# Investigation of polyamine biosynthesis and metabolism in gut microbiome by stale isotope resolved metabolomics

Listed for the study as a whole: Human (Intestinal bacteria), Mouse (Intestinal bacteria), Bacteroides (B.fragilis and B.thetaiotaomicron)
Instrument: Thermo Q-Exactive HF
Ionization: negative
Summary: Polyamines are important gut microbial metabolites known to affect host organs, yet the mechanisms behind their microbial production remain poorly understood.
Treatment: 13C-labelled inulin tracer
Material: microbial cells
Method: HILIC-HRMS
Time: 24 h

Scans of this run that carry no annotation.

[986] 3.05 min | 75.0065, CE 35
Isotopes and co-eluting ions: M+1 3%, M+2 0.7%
major, over 25%: 75.0066. moderate, 5 to 25%: 72.3376 59.9653. minor, up to 5%: 72.0247 61.6307 59.9263.

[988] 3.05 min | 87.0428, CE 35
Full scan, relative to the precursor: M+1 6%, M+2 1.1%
major, over 25%: 87.0429. minor, up to 5%: 87.0065 85.9974.

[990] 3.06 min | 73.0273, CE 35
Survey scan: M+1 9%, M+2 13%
major, over 25%: 73.0273. minor, up to 5%: 57.9914.

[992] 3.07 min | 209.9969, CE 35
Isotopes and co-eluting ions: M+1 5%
major, over 25%: 166.9918 68.9936. moderate, 5 to 25%: 166.0517 126.9703 104.9929 103.9943.

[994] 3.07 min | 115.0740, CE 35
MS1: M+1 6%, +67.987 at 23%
major, over 25%: 115.0740. moderate, 5 to 25%: 83.0116 71.0117. minor, up to 5%: 71.0481 59.0117.

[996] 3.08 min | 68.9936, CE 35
major, over 25%: 68.9936. minor, up to 5%: 68.0119.

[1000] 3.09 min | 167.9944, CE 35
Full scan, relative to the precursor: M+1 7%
major, over 25%: 68.9936.

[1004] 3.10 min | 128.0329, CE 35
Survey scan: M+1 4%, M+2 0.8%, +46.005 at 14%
major, over 25%: 128.0329. minor, up to 5%: 110.8982 85.0272 82.0276 64.9503 57.0326 56.9152.

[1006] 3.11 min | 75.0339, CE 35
major, over 25%: 75.0340. moderate, 5 to 25%: 68.7266 64.5421 63.1426 59.9651 59.0791 53.6821.

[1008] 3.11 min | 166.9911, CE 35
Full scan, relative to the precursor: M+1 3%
major, over 25%: 68.9936. moderate, 5 to 25%: 166.9913.

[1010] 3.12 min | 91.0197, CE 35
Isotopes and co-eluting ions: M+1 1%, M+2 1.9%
major, over 25%: 91.0198 74.9886. moderate, 5 to 25%: 75.9600 58.9940. minor, up to 5%: 75.9881 59.9653.

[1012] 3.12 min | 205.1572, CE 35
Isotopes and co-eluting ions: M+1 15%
major, over 25%: 205.1573. minor, up to 5%: 205.0819.

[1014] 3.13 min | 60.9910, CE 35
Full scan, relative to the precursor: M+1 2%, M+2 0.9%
major, over 25%: 60.9911. minor, up to 5%: 61.0185 59.9831.

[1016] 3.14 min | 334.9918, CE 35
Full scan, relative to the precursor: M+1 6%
major, over 25%: 166.9913 68.9936.

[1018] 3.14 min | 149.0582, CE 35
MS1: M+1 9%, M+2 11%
major, over 25%: 149.0585 132.0463 105.0636 104.0604. moderate, 5 to 25%: 131.0429 130.0395 106.0672 103.0570. minor, up to 5%: 121.0272.

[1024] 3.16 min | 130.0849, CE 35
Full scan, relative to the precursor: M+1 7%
major, over 25%: 130.0849. minor, up to 5%: 88.0383 85.0634.

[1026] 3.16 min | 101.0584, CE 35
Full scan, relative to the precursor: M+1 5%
major, over 25%: 101.0585. moderate, 5 to 25%: 56.9938. minor, up to 5%: 60.9909.

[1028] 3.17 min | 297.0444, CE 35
major, over 25%: 297.0446 281.0134 264.9821 149.0071. moderate, 5 to 25%: 282.9930 265.9816 223.0257 150.0067 74.9883. minor, up to 5%: 282.0134 92.9990.

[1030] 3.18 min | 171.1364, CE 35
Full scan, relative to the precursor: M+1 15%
major, over 25%: 171.1365. minor, up to 5%: 128.0151 127.0742 78.9567.

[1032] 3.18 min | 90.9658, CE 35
major, over 25%: 74.9886. moderate, 5 to 25%: 90.9659 58.9941. minor, up to 5%: 75.9600.

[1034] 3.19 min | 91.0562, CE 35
major, over 25%: 74.9886. moderate, 5 to 25%: 91.0562 75.9600 59.9653 58.9941. minor, up to 5%: 75.9881.

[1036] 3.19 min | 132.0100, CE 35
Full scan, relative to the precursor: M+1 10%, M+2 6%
major, over 25%: 132.0101 115.9185 85.0635. moderate, 5 to 25%: 105.0195 99.0064 88.0381 87.0428 73.0273 71.0116 68.9936 60.0345. minor, up to 5%: 116.1148 114.0171 87.1203 75.0064 63.9601 63.9425 56.9784.

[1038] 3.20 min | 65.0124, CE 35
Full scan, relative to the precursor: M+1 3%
major, over 25%: 65.0124. minor, up to 5%: 64.0046 63.9905.

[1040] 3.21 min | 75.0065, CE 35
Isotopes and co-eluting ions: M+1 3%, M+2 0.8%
major, over 25%: 75.0065. moderate, 5 to 25%: 57.0775 56.5964 56.5001 50.6473.

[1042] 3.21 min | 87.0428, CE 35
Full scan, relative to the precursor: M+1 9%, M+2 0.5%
major, over 25%: 87.0429. minor, up to 5%: 85.0107 72.0413 64.8836 63.9290 61.9870 54.0477.

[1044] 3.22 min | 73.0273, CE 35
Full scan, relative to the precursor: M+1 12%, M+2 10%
major, over 25%: 73.0273. minor, up to 5%: 63.0664.

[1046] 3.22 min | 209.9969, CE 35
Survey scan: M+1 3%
major, over 25%: 166.9917 68.9938. moderate, 5 to 25%: 167.0806 100.0200 65.9567 55.0347.

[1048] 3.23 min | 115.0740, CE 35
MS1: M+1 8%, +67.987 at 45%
major, over 25%: 115.0741. moderate, 5 to 25%: 83.0116 71.0118. minor, up to 5%: 98.0224 84.0148 71.0481.

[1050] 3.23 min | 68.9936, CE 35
major, over 25%: 68.9936.

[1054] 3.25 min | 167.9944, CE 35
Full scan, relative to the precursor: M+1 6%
major, over 25%: 68.9936.

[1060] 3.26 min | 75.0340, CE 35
major, over 25%: 75.0340. moderate, 5 to 25%: 64.8941 59.9653.

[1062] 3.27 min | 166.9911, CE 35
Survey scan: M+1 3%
major, over 25%: 68.9936. moderate, 5 to 25%: 166.9913.

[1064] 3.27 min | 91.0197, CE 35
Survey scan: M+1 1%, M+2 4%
major, over 25%: 91.0198 74.9886. moderate, 5 to 25%: 58.9940. minor, up to 5%: 75.9881 75.9601 64.9504 63.9426 59.9654 56.9784.

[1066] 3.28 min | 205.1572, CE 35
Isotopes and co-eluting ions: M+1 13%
major, over 25%: 205.1573. minor, up to 5%: 131.0436.

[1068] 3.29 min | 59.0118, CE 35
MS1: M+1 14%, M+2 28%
major, over 25%: 59.0118. minor, up to 5%: 57.9736.

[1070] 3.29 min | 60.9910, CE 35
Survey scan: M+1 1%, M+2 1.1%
major, over 25%: 60.9911. minor, up to 5%: 61.0184 59.9830.

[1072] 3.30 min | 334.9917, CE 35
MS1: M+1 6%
major, over 25%: 166.9912 68.9936.

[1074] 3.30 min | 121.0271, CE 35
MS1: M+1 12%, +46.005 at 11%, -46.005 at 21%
major, over 25%: 121.0272 93.0323. moderate, 5 to 25%: 94.0356. minor, up to 5%: 56.9784.

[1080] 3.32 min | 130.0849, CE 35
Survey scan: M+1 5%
major, over 25%: 130.0849. minor, up to 5%: 115.9183 99.0064 88.0379 87.0430.

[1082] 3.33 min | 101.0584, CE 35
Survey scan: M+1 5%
major, over 25%: 101.0584. moderate, 5 to 25%: 56.9938. minor, up to 5%: 72.0145 60.9910.

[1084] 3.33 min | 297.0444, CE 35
major, over 25%: 297.0446 281.0132 264.9821 149.0070. moderate, 5 to 25%: 282.9916 282.0140 265.9828 150.0068. minor, up to 5%: 223.0259 74.9884.

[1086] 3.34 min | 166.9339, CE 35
major, over 25%: 68.9936.

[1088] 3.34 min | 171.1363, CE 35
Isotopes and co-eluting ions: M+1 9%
major, over 25%: 171.1365. minor, up to 5%: 128.0151 127.0743 79.9549.

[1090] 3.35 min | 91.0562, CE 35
major, over 25%: 91.0563 74.9885. moderate, 5 to 25%: 75.9599 58.9941. minor, up to 5%: 75.9882 63.9424 59.9651 56.9783.

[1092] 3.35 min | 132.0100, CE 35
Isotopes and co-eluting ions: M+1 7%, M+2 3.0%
major, over 25%: 132.0099 115.9182. moderate, 5 to 25%: 105.0192 99.0064 87.0065 85.0636 73.0273 71.0116 68.9935 56.9786. minor, up to 5%: 87.0430.

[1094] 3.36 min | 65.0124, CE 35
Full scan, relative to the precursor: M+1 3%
major, over 25%: 65.0124. minor, up to 5%: 64.0046.

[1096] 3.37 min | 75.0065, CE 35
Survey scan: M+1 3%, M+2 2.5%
major, over 25%: 75.0065. moderate, 5 to 25%: 69.2329 66.7926 65.5607 63.1630 62.6081 59.9653 56.7976.

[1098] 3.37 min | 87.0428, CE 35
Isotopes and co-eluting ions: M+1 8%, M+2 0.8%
major, over 25%: 87.0429. minor, up to 5%: 67.9594.

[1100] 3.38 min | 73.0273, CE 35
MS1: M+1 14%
major, over 25%: 73.0273. minor, up to 5%: 55.0223.

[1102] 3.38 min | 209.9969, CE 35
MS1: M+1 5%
major, over 25%: 166.9916 68.9935. moderate, 5 to 25%: 176.1768 120.1563 61.8886.

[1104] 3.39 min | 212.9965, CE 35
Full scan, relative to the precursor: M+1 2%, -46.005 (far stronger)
major, over 25%: 166.9911 68.9936. moderate, 5 to 25%: 156.0106 148.1109 146.0953 140.9991 134.0048 105.9767 95.9145 92.0481 64.9680 64.9502 63.9603. minor, up to 5%: 162.0920 154.9947 114.0531 105.9245.

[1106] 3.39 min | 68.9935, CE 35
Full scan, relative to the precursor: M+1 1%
major, over 25%: 68.9936.

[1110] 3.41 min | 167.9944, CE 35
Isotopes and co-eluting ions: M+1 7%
major, over 25%: 68.9936.

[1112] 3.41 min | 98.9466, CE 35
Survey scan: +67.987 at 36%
major, over 25%: 98.9467. minor, up to 5%: 82.9518.

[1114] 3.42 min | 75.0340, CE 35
major, over 25%: 75.0340. moderate, 5 to 25%: 59.9651. minor, up to 5%: 59.0217 57.2066 56.9572.

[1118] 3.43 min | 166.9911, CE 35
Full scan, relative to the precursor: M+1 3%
major, over 25%: 68.9936. moderate, 5 to 25%: 166.9912.

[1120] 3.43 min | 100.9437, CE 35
major, over 25%: 100.9438. minor, up to 5%: 84.9490 60.9909 56.9938.

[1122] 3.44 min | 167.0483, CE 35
major, over 25%: 68.9936.

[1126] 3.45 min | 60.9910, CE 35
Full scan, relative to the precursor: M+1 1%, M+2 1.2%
major, over 25%: 60.9911. minor, up to 5%: 61.0185.

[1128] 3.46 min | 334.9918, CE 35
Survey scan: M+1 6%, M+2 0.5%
major, over 25%: 166.9912 68.9936.

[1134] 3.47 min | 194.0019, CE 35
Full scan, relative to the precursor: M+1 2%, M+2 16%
major, over 25%: 166.9915 147.0521 130.9901 116.0356 68.9934.

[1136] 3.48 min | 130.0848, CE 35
major, over 25%: 130.0849. moderate, 5 to 25%: 115.9183. minor, up to 5%: 113.9238 99.0062 88.0379 87.0427 85.0273.

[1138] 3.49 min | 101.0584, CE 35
major, over 25%: 101.0584 84.9489 56.9938.

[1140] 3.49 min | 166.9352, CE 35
major, over 25%: 68.9936.

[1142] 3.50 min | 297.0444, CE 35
major, over 25%: 297.0446 264.9820 149.0071. moderate, 5 to 25%: 282.9925 281.0134 265.9820 223.0253 150.0074 80.9629. minor, up to 5%: 282.0143 79.9549.

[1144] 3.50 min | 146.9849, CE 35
major, over 25%: 146.9850 102.0537 68.9936. moderate, 5 to 25%: 128.0330 104.0603 103.0571. minor, up to 5%: 130.0393 129.0361 99.9234 61.9862.

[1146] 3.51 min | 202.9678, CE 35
major, over 25%: 173.0908 116.0691. moderate, 5 to 25%: 160.9853 129.1009 59.0119.

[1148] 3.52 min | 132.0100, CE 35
major, over 25%: 132.0101 115.9184. moderate, 5 to 25%: 116.9185 71.0115 63.9424.

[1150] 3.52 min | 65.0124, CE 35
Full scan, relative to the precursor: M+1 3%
major, over 25%: 65.0124. minor, up to 5%: 64.9505 64.0046 63.9906.

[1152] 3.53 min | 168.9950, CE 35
major, over 25%: 69.9969 68.9936.

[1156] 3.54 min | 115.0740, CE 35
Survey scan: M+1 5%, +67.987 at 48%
major, over 25%: 115.0741 83.0116. moderate, 5 to 25%: 99.9235 71.0117. minor, up to 5%: 98.0223 97.9289 59.0117.

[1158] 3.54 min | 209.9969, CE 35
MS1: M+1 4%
major, over 25%: 166.9913 68.9934. moderate, 5 to 25%: 148.6135 99.5550 82.4946 65.7839 59.5929 58.6640 55.7271 53.3564.

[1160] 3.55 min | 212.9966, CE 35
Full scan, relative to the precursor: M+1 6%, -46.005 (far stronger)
major, over 25%: 134.0045. moderate, 5 to 25%: 166.9911 149.9994 95.9143 68.9936.

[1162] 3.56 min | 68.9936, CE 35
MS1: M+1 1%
major, over 25%: 68.9936.
